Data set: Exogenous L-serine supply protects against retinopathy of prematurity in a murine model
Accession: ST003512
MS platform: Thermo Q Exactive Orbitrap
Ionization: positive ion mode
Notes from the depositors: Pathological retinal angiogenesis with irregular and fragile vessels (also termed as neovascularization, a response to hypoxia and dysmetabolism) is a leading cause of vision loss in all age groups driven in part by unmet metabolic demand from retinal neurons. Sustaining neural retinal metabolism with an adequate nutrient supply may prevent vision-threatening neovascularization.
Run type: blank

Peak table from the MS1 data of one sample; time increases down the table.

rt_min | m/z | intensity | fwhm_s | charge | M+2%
23.11 | 339.3441 | 6.5e3 | 43 | - | -
23.11 | 311.2612 | 5.5e3 | 33 | - | -
23.11 | 200.0731 | 5.5e3 | 15 | - | -
23.14 | 240.9175 | 2.1e4 | 211 | - | -
23.14 | 338.8400 | 7.2e3 | 90 | - | -
23.14 | 122.0713 | 7.0e3 | 91 | - | -
23.14 | 144.0634 | 6.2e3 | 34 | - | -
23.14 | 142.0860 | 6.2e3 | 39 | - | -
23.16 | 286.1128 | 6.3e3 | 11 | - | -
23.18 | 105.9536 | 3.6e4 | 98 | - | -
23.21 | 98.0604 | 7.2e3 | 65 | - | -
23.21 | 93.0406 | 5.7e3 | 33 | - | -
23.21 | 107.0857 | 5.6e3 | 41 | - | -
23.23 | 164.9951 | 1.0e4 | 152 | - | -
23.23 | 433.3303 | 7.6e3 | 105 | - | -
23.23 | 190.1625 | 7.1e3 | 37 | - | -
23.23 | 112.9313 | 6.0e3 | 30 | - | -
23.23 | 238.9628 | 6.0e3 | 8 | - | -
23.25 | 74.1085 | 1.2e4 | 70 | - | -
23.25 | 99.0920 | 9.3e3 | 98 | - | -
23.25 | 221.8966 | 6.2e3 | 28 | - | -
23.25 | 131.1177 | 6.0e3 | 22 | - | -
23.27 | 378.8615 | 5.9e3 | 22 | - | -
23.30 | 234.9096 | 1.1e4 | 92 | - | -
23.30 | 318.9126 | 8.0e3 | 103 | - | -
23.30 | 235.1686 | 7.0e3 | 95 | - | -
23.30 | 130.0497 | 5.6e3 | 66 | - | -
23.37 | 131.0894 | 6.6e3 | 33 | - | -
23.39 | 75.0558 | 6.3e3 | 30 | - | -
23.39 | 164.9200 | 6.1e3 | 30 | - | -
23.41 | 69.8916 | 5.7e3 | 80 | - | -
23.44 | 264.9538 | 1.7e4 | 96 | - | -
23.44 | 136.1025 | 8.4e3 | 61 | - | -
23.44 | 302.8803 | 5.5e3 | 21 | - | -
23.46 | 98.0968 | 1.9e4 | 51 | - | -
23.46 | 123.5942 | 1.2e4 | 18 | - | -
23.46 | 229.1428 | 7.0e3 | 382 | - | -
23.46 | 298.1865 | 6.8e3 | 40 | - | -
23.48 | 294.8762 | 1.4e4 | 106 | - | -
23.48 | 161.0916 | 6.0e3 | 26 | - | -
23.48 | 285.2971 | 5.5e3 | 35 | - | -
23.51 | 144.9507 | 2.2e4 | 22 | - | -
23.51 | 74.0855 | 1.1e4 | 25 | - | -
23.51 | 380.8573 | 7.4e3 | 139 | - | -
23.51 | 206.0242 | 7.2e3 | 51 | - | -
23.51 | 122.0079 | 7.0e3 | 200 | - | -
23.51 | 224.0479 | 6.5e3 | 61 | - | -
23.51 | 110.0602 | 6.5e3 | 12 | - | -
23.51 | 360.8507 | 6.1e3 | 41 | - | -
23.51 | 88.4567 | 6.0e3 | 85 | - | -
23.53 | 296.0448 | 7.8e3 | 315 | - | -
23.55 | 157.1332 | 8.5e3 | 376 | - | -
23.57 | 131.1177 | 6.2e3 | 17 | - | -
23.57 | 109.0761 | 6.1e3 | 10 | - | -
23.60 | 322.8661 | 1.0e4 | 94 | - | -
23.60 | 203.9550 | 8.3e3 | 145 | - | -
23.60 | 213.1590 | 7.7e3 | 84 | - | -
23.60 | 134.1173 | 6.0e3 | 19 | - | -
23.62 | 213.1260 | 6.5e3 | 44 | - | -
23.62 | 260.1962 | 6.0e3 | 17 | - | -
23.62 | 267.1079 | 6.0e3 | 52 | - | -
23.62 | 145.1332 | 5.9e3 | 17 | - | -
23.67 | 144.9508 | 1.8e4 | 10 | - | -
23.67 | 181.1177 | 6.4e3 | 90 | - | -
23.67 | 402.8978 | 6.1e3 | 40 | - | -
23.69 | 306.8512 | 7.3e3 | 83 | - | -
23.71 | 311.2613 | 6.1e3 | 29 | - | -
23.76 | 84.6619 | 6.4e3 | 51 | - | -
23.78 | 74.0857 | 9.4e3 | 10 | - | -
23.80 | 173.1281 | 1.2e4 | 70 | - | -
23.80 | 236.8986 | 7.3e3 | 15 | - | -
23.80 | 304.9352 | 5.7e3 | 43 | - | -
23.80 | 378.8614 | 5.6e3 | 22 | - | -
23.83 | 179.0632 | 7.3e3 | 305 | - | -
23.85 | 153.0906 | 6.0e3 | 63 | - | -
23.87 | 352.9082 | 6.8e3 | 18 | - | -
23.87 | 246.0268 | 6.3e3 | 94 | - | -
23.87 | 107.0858 | 5.7e3 | 7 | - | -
23.90 | 146.9475 | 1.0e4 | 180 | - | -
23.90 | 126.0661 | 6.0e3 | 34 | - | -
23.90 | 285.2974 | 5.7e3 | 28 | - | -
23.92 | 300.8842 | 2.1e4 | 167 | - | -
23.92 | 78.3564 | 6.2e3 | 92 | - | -
23.92 | 192.1588 | 5.9e3 | 69 | - | -
23.92 | 287.2361 | 5.6e3 | 16 | - | -
23.94 | 72.0450 | 5.7e3 | 48 | - | -
23.96 | 94.0655 | 6.7e3 | 169 | - | -
23.96 | 122.9695 | 6.5e3 | 14 | - | -
23.99 | 252.9112 | 6.2e3 | 25 | - | -
24.03 | 241.0048 | 6.2e3 | 8 | - | -
24.06 | 142.0861 | 6.7e3 | 68 | - | -
24.06 | 368.8821 | 6.1e3 | 40 | - | -
24.06 | 382.3153 | 5.7e3 | 21 | - | -
24.08 | 324.9205 | 1.0e4 | 189 | - | -
24.08 | 402.8980 | 6.7e3 | 26 | - | -
24.08 | 103.0869 | 6.3e3 | 22 | - | -
24.08 | 72.0450 | 5.8e3 | 18 | - | -
24.08 | 259.1897 | 5.8e3 | 39 | - | -
24.08 | 315.9197 | 5.5e3 | 26 | - | -
24.10 | 183.1012 | 5.8e3 | 11 | - | -
